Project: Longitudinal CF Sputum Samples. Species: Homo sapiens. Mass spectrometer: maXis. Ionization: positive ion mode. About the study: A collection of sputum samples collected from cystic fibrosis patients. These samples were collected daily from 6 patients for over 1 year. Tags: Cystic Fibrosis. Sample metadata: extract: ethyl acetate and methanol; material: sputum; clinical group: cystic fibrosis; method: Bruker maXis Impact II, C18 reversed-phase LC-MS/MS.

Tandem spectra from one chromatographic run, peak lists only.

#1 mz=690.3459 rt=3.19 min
435.190 100
436.197 23
690.349 21
268.128 20
506.224 19
185.091 16
251.106 16
141.101 13
233.095 13
201.122 11
167.080 10
507.233 10
417.188 9
688.373 9
437.199 9
185.126 9
203.105 8
357.179 8
243.132 8
687.354 7
215.138 7
310.166 7

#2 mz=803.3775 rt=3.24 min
803.377 100
668.287 99
415.249 75
686.294 60
555.200 54
573.211 38
559.305 34
669.293 32
355.191 27
785.370 25
650.277 24
687.307 23
242.118 22
658.311 21
801.414 21
424.220 20
371.123 18
560.324 18
651.269 18
337.187 17
389.127 15
280.169 14

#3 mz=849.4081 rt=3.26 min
849.407 100
502.251 16
348.166 12
847.450 5
560.241 4
213.087 3
349.168 3
503.242 3
314.134 3
643.275 3
561.253 3
808.005 3
217.078 2
455.230 2
229.122 2
201.121 2
302.141 2
642.837 2
765.451 2
380.221 2
831.409 2
371.190 2

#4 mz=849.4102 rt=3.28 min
849.407 100
348.165 14
502.246 11
560.247 6
661.300 5
640.311 4
847.420 3
235.121 3
718.323 3
447.234 3
511.291 3
445.215 3
227.175 3
370.122 3
488.265 3
314.127 3
229.153 2
197.122 2
484.236 2
639.325 2
320.168 2
831.398 2

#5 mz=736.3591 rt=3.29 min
736.365 100
693.350 47
528.277 43
414.200 29
719.340 29
226.119 29
386.198 27
279.132 27
251.159 27
306.142 26
554.259 25
509.234 25
285.152 25
287.131 22
441.168 22
223.152 22
244.089 21
415.191 21
229.156 21
537.231 20
720.336 20
384.153 20

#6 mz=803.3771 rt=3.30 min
803.377 100
668.286 81
686.296 64
415.255 63
559.310 36
472.276 29
669.293 24
640.289 24
650.279 23
687.296 23
424.218 22
555.202 22
573.213 20
371.116 19
311.131 18
785.365 17
442.227 16
658.307 16
560.309 16
416.256 15
224.101 14
651.277 14

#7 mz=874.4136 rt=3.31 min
401.202 100
874.416 54
402.213 45
757.341 15
502.250 14
856.405 13
213.087 12
456.211 11
411.182 10
343.123 10
474.214 9
403.197 8
803.370 8
439.190 8
503.257 8
473.206 8
342.241 8
417.231 7
578.225 7
286.137 7
664.350 7
237.070 7

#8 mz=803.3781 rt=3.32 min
668.289 100
803.375 94
415.254 68
686.302 66
669.288 39
472.276 38
559.307 35
424.219 33
573.218 31
555.206 30
311.134 24
640.294 22
337.186 19
658.306 19
687.308 19
298.174 17
355.199 17
650.281 16
486.183 16
442.234 15
785.378 14
416.259 14

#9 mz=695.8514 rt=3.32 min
695.850 100
244.091 37
357.177 36
613.328 23
684.366 18
514.263 17
271.174 16
596.301 16
674.345 15
215.139 14
574.315 14
230.114 12
574.813 12
493.206 10
358.176 10
667.334 9
692.809 9
687.847 8
351.206 8
674.831 8
568.321 8
693.367 8

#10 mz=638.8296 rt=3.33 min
382.209 100
414.233 77
481.278 72
638.831 70
400.218 69
215.139 56
464.251 49
637.323 35
635.307 29
630.322 28
243.133 28
436.256 28
552.310 27
493.210 26
297.157 25
482.278 25
636.286 24
383.200 24
229.158 22
277.115 22
230.113 22
637.279 20

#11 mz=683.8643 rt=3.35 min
683.862 100
470.296 12
230.113 12
483.218 9
286.180 7
674.370 7
675.370 7
682.352 7
229.152 6
681.303 5
187.140 4
467.262 4
392.179 4
369.175 4
166.090 4
336.145 4
665.365 4
129.099 3
215.136 3
401.207 3
465.218 3
681.401 3

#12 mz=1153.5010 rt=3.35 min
1153.498 100
667.337 8
860.344 6
689.301 6
849.428 6
203.098 5
604.365 4
487.286 4
660.308 4
716.409 4
849.942 4
805.386 4
593.259 4
979.528 4
947.804 4
392.125 3
1079.146 3
551.296 3
675.261 3
1138.443 3
600.370 3
639.294 3

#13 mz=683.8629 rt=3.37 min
683.861 100
470.291 25
467.257 19
229.155 13
674.368 10
230.109 9
682.321 9
681.334 9
215.140 8
471.305 7
483.221 7
353.215 7
680.845 7
342.246 7
187.111 7
415.224 7
675.361 6
456.172 6
227.110 6
437.196 6
231.100 6
666.309 6

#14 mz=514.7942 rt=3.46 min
514.798 100
215.138 37
458.252 20
286.174 19
201.121 12
458.761 12
385.214 11
169.096 10
136.075 10
449.748 10
512.338 10
229.155 10
243.136 10
129.101 10
86.096 9
229.121 9
512.316 8
155.081 8
286.138 7
443.211 7
340.200 7
110.072 7

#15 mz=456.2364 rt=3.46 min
229.154 100
215.141 70
129.103 37
229.118 37
312.192 32
110.071 31
201.125 31
297.151 30
136.078 27
346.168 26
328.154 23
171.110 20
384.861 20
102.053 19
231.168 19
104.051 18
212.099 17
120.079 17
213.090 17
444.233 17
147.115 16
199.183 16

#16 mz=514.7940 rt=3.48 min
514.794 100
215.136 50
243.136 27
286.179 16
120.080 14
129.100 14
408.671 13
223.155 12
457.188 12
458.249 12
229.151 12
512.316 11
286.140 11
110.073 11
513.283 10
457.701 10
385.216 9
287.119 9
166.085 9
247.130 9
86.094 9
399.221 8

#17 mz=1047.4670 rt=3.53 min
1047.466 100
1045.516 4
675.302 4
229.159 2
716.290 2
415.162 2
1029.576 2
1044.493 2
1044.563 2
690.328 2
1028.574 2
626.289 2
860.427 2
1041.781 2
1043.520 2
640.290 1
803.398 1
810.450 1
697.280 1
639.377 1
585.285 1
717.349 1

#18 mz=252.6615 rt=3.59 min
120.081 100
129.100 48
84.080 20
103.053 19
224.174 17
197.165 13
111.092 10
181.136 9
166.086 8
152.145 6
123.089 5
130.105 5
96.082 4
225.173 3
141.107 3
116.076 3
121.080 3
167.101 3
179.113 3
113.120 3
196.181 3
207.144 3

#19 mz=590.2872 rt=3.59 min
136.074 100
239.103 91
182.083 80
439.229 77
201.118 60
588.307 53
229.153 46
193.099 43
293.112 40
229.117 38
421.212 36
346.127 35
215.138 35
350.142 34
440.236 34
217.113 32
217.083 31
165.055 29
340.155 28
406.718 27
368.145 26
213.156 26

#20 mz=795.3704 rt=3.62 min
580.279 100
300.137 60
120.079 30
435.196 30
581.278 29
795.380 27
366.176 26
384.185 26
419.158 25
617.294 24
678.287 23
412.191 22
169.094 21
661.274 21
226.154 21
582.278 20
463.196 20
263.141 20
340.163 19
367.151 19
518.227 19
259.107 18

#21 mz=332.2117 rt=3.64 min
235.116 100
209.101 33
306.156 29
110.071 27
166.059 26
120.079 17
207.122 16
112.086 13
162.100 13
284.125 12
138.067 11
330.191 10
242.196 10
86.093 10
236.121 9
129.100 9
307.162 9
149.062 8
242.153 8
219.083 8
200.143 8
130.083 8

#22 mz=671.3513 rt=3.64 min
443.249 100
227.102 87
326.172 67
187.143 33
199.107 22
444.253 22
201.124 18
229.115 15
215.140 14
217.080 13
327.174 13
245.075 12
554.281 11
228.105 10
229.151 10
298.179 10
217.154 10
455.220 9
187.106 8
565.282 8
300.162 7
182.081 7

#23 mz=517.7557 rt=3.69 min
188.069 100
120.079 45
201.123 40
205.096 39
263.137 38
215.139 33
235.112 33
233.147 29
189.075 27
243.133 26
129.101 25
171.111 25
136.076 24
288.132 21
415.236 21
515.377 21
279.171 20
272.122 20
359.165 19
509.248 19
270.178 19
187.104 19

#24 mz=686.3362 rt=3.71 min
229.154 100
440.212 54
215.138 53
458.221 46
686.339 44
588.299 40
683.370 33
327.127 31
684.382 27
683.331 25
345.142 25
683.852 24
522.292 22
680.342 22
244.088 22
523.288 18
682.852 17
459.230 16
679.854 16
674.657 14
454.227 14
295.104 14

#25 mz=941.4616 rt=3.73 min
741.344 100
941.462 74
742.350 37
503.251 22
374.204 16
574.323 14
703.364 14
531.210 12
411.259 11
211.144 10
560.270 7
743.363 7
556.313 7
293.112 6
183.151 6
504.253 6
375.217 5
475.254 5
350.133 5
298.176 5
685.357 5
760.387 5

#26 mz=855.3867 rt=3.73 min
855.385 100
531.210 43
741.341 38
350.137 29
368.148 27
736.330 26
293.109 22
742.343 20
239.101 15
736.842 14
532.213 12
533.736 12
853.412 11
737.338 10
851.405 10
764.851 9
671.809 9
852.430 9
846.377 9
765.346 8
343.198 8
853.488 7

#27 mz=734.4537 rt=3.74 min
734.453 100
550.337 80
235.118 61
490.279 60
419.243 53
342.204 49
630.794 47
505.268 44
415.253 42
213.157 42
603.357 35
350.135 28
263.139 27
732.421 27
263.099 26
300.159 26
491.274 25
159.091 24
157.132 24
306.160 24
351.135 23
477.269 22

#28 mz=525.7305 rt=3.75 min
273.133 100
129.100 56
130.064 51
159.092 44
245.077 34
301.130 33
508.707 32
199.079 31
460.193 30
240.132 29
104.051 28
201.122 28
86.095 27
525.726 26
260.194 26
120.079 24
460.697 24
229.153 21
256.108 20
211.142 19
187.106 18
279.168 17

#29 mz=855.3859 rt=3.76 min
855.382 100
853.448 45
741.344 34
531.207 33
764.845 26
852.423 24
742.342 19
736.833 17
576.226 16
438.222 15
853.383 15
187.115 14
851.430 14
368.148 14
239.106 14
316.184 14
494.286 13
765.844 12
247.116 12
341.180 11
369.151 11
806.416 11

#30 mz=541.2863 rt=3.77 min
286.175 100
169.096 40
120.079 37
251.148 36
215.138 33
223.152 33
316.185 27
389.695 22
229.153 21
110.070 19
298.141 16
201.119 13
287.176 13
141.101 12
398.701 12
129.102 12
136.072 11
298.168 11
263.136 10
387.217 10
296.166 10
252.156 10

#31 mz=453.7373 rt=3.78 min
230.077 100
229.153 80
451.231 59
202.081 52
201.122 48
185.054 42
343.169 41
120.080 41
197.127 37
187.106 37
173.126 36
251.150 35
184.073 34
263.133 29
226.151 28
237.135 27
417.243 27
223.153 27
277.119 26
351.700 25
254.163 24
271.174 24

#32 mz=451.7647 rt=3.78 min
230.076 100
417.243 88
120.079 83
173.129 60
201.122 60
235.108 55
202.083 52
229.153 47
185.049 46
86.095 42
263.141 41
132.100 40
166.085 36
343.159 36
226.116 32
255.145 29
136.073 28
159.110 28
449.231 27
254.163 27
213.049 27
304.164 26

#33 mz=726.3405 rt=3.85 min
726.336 100
558.237 35
723.375 22
724.369 21
542.234 21
723.334 19
213.158 16
429.200 16
129.101 14
229.153 14
215.138 12
500.269 12
316.110 12
408.209 11
185.164 11
543.231 10
723.740 9
723.026 9
478.209 9
476.213 9
559.239 8
357.152 8

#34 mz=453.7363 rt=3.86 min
230.076 100
451.229 94
173.126 86
417.245 70
202.081 51
229.155 40
304.161 39
184.071 37
288.201 36
120.080 35
185.055 32
281.113 29
86.095 27
201.122 27
271.176 25
452.231 22
167.044 21
343.161 21
175.118 20
254.159 18
263.102 18
284.123 18

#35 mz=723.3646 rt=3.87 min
185.163 100
213.158 100
723.359 82
720.384 36
721.394 34
316.110 32
558.239 28
717.710 26
229.153 22
243.132 20
542.238 20
717.355 19
429.206 18
476.207 17
300.190 17
583.309 16
186.173 16
629.345 13
711.380 12
559.249 12
471.193 11
279.132 11

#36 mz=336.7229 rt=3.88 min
299.217 100
327.212 48
214.132 25
197.103 24
300.221 21
282.188 20
186.133 16
132.098 15
326.239 14
169.108 12
187.141 11
155.079 9
129.064 8
86.100 8
157.105 8
283.196 8
309.205 7
188.073 7
159.089 7
120.081 6
233.157 6
169.135 6

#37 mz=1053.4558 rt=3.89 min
1053.456 100
833.367 28
964.406 18
704.324 16
834.369 13
965.400 10
478.193 7
835.368 6
754.302 6
336.142 5
966.408 5
659.312 4
576.259 4
215.135 4
539.240 4
442.235 4
650.233 4
947.375 4
705.320 4
389.149 4
687.378 4
720.281 4

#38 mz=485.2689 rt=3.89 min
243.133 100
245.186 78
215.139 77
136.074 68
129.103 39
199.179 35
197.126 35
201.122 32
86.095 29
244.140 28
173.128 28
120.082 26
241.080 26
356.215 26
229.153 25
354.160 24
246.190 22
249.156 22
261.144 21
132.098 21
227.175 19
326.171 17

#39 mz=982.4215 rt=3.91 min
982.418 100
861.385 36
833.368 35
861.638 29
407.157 29
861.130 22
576.265 22
834.365 20
704.321 18
860.874 14
861.887 13
542.293 9
536.198 9
389.148 8
798.304 8
419.227 8
862.145 7
862.391 7
705.329 6
463.179 6
965.410 6
447.225 6

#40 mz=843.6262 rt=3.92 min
843.627 100
608.254 11
267.135 10
643.253 10
572.219 10
501.185 8
388.100 6
763.854 5
491.177 5
841.477 4
609.256 4
763.341 4
268.133 4
318.132 4
836.375 4
840.390 4
346.129 3
762.857 3
284.123 3
427.187 3
459.243 3
502.182 3

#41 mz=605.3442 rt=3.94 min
605.341 100
603.298 17
187.145 16
263.140 16
602.799 15
565.991 13
203.138 13
129.100 12
548.284 10
279.170 10
547.782 9
215.136 9
329.145 9
228.132 9
120.080 8
597.992 8
86.099 8
556.791 7
515.219 7
358.161 7
599.330 7
499.321 7

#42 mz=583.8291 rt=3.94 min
229.153 100
526.294 71
200.099 58
189.121 51
413.215 50
324.144 46
453.242 46
325.182 32
296.153 31
498.309 31
136.076 30
317.180 28
581.329 28
226.120 28
212.099 27
263.130 26
86.095 25
385.214 25
342.173 23
242.150 23
341.212 23
327.204 22

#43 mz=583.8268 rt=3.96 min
229.153 100
581.329 66
581.661 62
581.995 43
552.322 42
325.185 39
324.143 36
233.150 35
200.105 32
228.133 31
413.212 29
212.105 28
229.117 28
398.241 27
132.103 22
425.742 21
200.137 21
86.100 21
453.242 20
129.105 20
526.302 19
342.236 19

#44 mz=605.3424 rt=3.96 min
605.344 100
603.320 50
263.138 48
279.173 40
187.111 38
229.151 35
215.138 33
226.114 28
343.171 22
213.159 22
443.248 22
489.263 22
259.105 21
201.123 21
228.134 19
490.293 19
173.092 18
471.241 17
358.163 17
247.072 17
243.140 16
120.080 16

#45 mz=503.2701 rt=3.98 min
201.122 100
329.144 82
397.206 60
214.116 46
197.090 43
417.240 42
503.268 33
451.228 31
169.096 30
120.079 23
229.116 23
230.077 22
288.201 21
143.117 19
202.124 19
186.122 19
271.172 18
452.229 18
136.074 17
453.724 16
312.117 16
200.138 16

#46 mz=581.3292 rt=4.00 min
581.329 100
233.148 20
226.115 18
129.100 17
575.647 12
515.218 10
517.336 9
229.154 8
299.205 7
511.365 7
579.753 7
547.786 7
398.281 6
159.090 6
575.990 6
215.140 6
556.791 6
132.102 6
270.107 6
84.080 6
187.142 6
86.097 5

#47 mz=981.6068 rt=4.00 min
981.609 100
861.388 11
861.887 8
473.239 7
861.624 6
843.361 5
862.108 5
215.137 4
399.229 4
539.246 4
843.899 4
852.842 4
302.113 4
496.270 4
861.117 3
458.214 3
504.242 3
843.426 3
512.340 3
743.401 3
840.131 3
843.651 2

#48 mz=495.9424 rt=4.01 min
396.152 100
201.123 38
129.100 26
229.117 22
294.179 19
397.154 18
279.168 16
215.141 14
86.095 13
187.107 12
429.205 11
265.150 11
120.077 10
147.113 10
175.089 10
428.252 10
244.095 9
381.222 9
495.936 9
203.131 9
202.125 8
235.105 8

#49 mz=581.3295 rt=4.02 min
581.327 100
233.148 34
215.140 21
226.115 20
517.331 19
579.755 19
511.358 17
556.790 14
186.120 14
129.102 13
243.139 11
510.774 11
227.124 11
436.295 11
223.110 10
300.155 10
523.209 9
558.797 8
398.273 8
189.087 8
399.272 8
201.118 8

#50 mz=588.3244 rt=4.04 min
233.163 100
120.080 79
261.158 77
573.334 54
231.097 45
588.319 38
215.137 35
229.154 31
344.182 30
227.175 27
302.153 26
342.201 25
390.203 24
199.180 23
457.265 23
399.226 22
574.337 22
263.142 21
229.118 19
201.125 17
129.101 17
121.085 17

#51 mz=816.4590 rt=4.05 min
816.457 100
515.294 44
159.090 31
229.154 27
501.232 26
415.231 24
302.177 23
302.110 23
561.249 22
287.141 22
628.344 19
469.244 19
585.322 18
215.149 17
558.276 17
498.268 17
579.758 17
773.454 16
472.291 15
586.330 15
813.912 15
428.252 15

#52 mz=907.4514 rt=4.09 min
907.448 100
343.160 51
619.272 38
289.188 27
890.424 26
864.449 23
565.297 23
548.269 18
490.224 17
277.117 16
418.227 14
434.202 14
776.364 12
759.323 12
417.174 10
891.421 10
620.268 10
272.159 10
591.276 9
602.246 9
344.164 8
566.301 8

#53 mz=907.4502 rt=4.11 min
907.448 100
343.162 56
619.272 36
490.228 29
418.231 26
289.188 20
491.228 18
864.440 17
230.078 17
776.361 17
890.416 14
759.338 13
548.266 13
620.292 13
434.195 12
891.418 11
277.117 11
565.300 11
287.132 9
272.159 9
391.195 9
889.432 9

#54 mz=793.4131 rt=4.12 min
793.418 100
776.388 31
645.293 22
790.449 20
505.229 18
791.437 17
789.450 16
289.194 15
229.159 14
646.280 13
415.214 13
663.353 13
261.140 12
791.383 11
790.369 11
263.139 10
642.373 10
663.849 10
662.308 9
790.900 9
416.217 9
732.327 9

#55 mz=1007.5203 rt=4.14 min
585.305 100
1007.519 99
263.139 52
586.302 42
896.452 23
264.142 18
587.308 16
875.955 12
1005.568 11
1004.497 10
1005.533 10
579.300 10
536.350 9
656.337 9
1004.589 8
658.386 8
1004.659 8
897.422 8
876.940 7
1005.938 7
928.334 7
330.200 7

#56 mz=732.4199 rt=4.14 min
415.253 100
215.137 50
732.425 29
280.163 29
562.323 29
517.271 26
185.089 23
370.208 23
201.118 21
472.257 21
231.174 19
276.133 18
299.178 15
730.415 14
362.212 14
298.175 13
216.138 13
143.117 13
120.079 13
489.281 12
597.336 12
387.161 11

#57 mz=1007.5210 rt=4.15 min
585.300 100
1007.528 88
263.140 46
586.308 35
896.438 29
1003.568 25
587.309 24
323.169 20
656.341 17
1004.535 17
579.296 16
586.351 13
494.293 12
896.503 11
897.443 10
1005.540 10
860.870 9
875.972 9
904.134 9
898.429 9
739.387 8
986.008 8

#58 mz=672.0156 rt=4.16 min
263.136 100
323.172 38
229.151 34
215.143 18
585.310 16
600.829 15
462.271 14
429.270 13
600.318 12
669.371 12
166.084 11
159.090 10
243.133 10
669.612 10
478.233 9
541.291 9
212.135 9
579.293 9
314.171 8
670.299 8
265.147 8
358.204 8

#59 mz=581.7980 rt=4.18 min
246.122 100
274.119 62
229.153 50
187.086 32
159.089 32
247.139 29
120.081 25
347.222 21
574.352 21
419.238 21
300.154 19
171.113 16
215.145 16
581.791 16
573.294 15
336.193 14
235.108 14
263.139 14
104.050 13
228.134 12
417.247 12
213.154 12

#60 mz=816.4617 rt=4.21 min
816.462 100
428.252 39
315.169 32
501.246 31
727.413 25
297.152 23
614.327 22
277.120 20
586.328 19
272.175 18
615.332 17
596.320 15
287.175 13
568.324 13
400.251 13
729.416 12
429.246 12
483.242 12
357.183 11
159.089 11
263.141 10
215.137 10

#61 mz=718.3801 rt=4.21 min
263.138 100
264.149 23
716.410 16
86.094 15
712.728 14
283.130 14
714.448 13
229.150 13
228.126 12
200.135 12
716.361 12
233.161 11
276.127 11
580.315 10
640.361 10
715.692 10
329.188 10
715.383 9
568.276 9
680.364 9
715.333 8
653.306 8

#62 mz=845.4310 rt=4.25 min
845.431 100
843.625 92
843.377 73
415.254 64
843.870 57
843.440 33
562.319 27
843.121 23
842.941 20
777.878 18
842.419 17
615.271 16
751.367 15
639.310 14
842.472 11
166.084 11
721.356 10
678.284 10
787.404 10
750.896 10
416.258 9
347.179 9

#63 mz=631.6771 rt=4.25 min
631.679 100
229.154 83
399.227 20
298.135 19
263.144 18
230.156 18
132.102 17
205.097 16
357.186 15
316.144 15
215.139 15
183.090 14
627.107 14
629.857 13
547.224 13
129.100 12
84.045 12
563.569 12
185.164 12
604.293 11
620.990 11
583.760 11
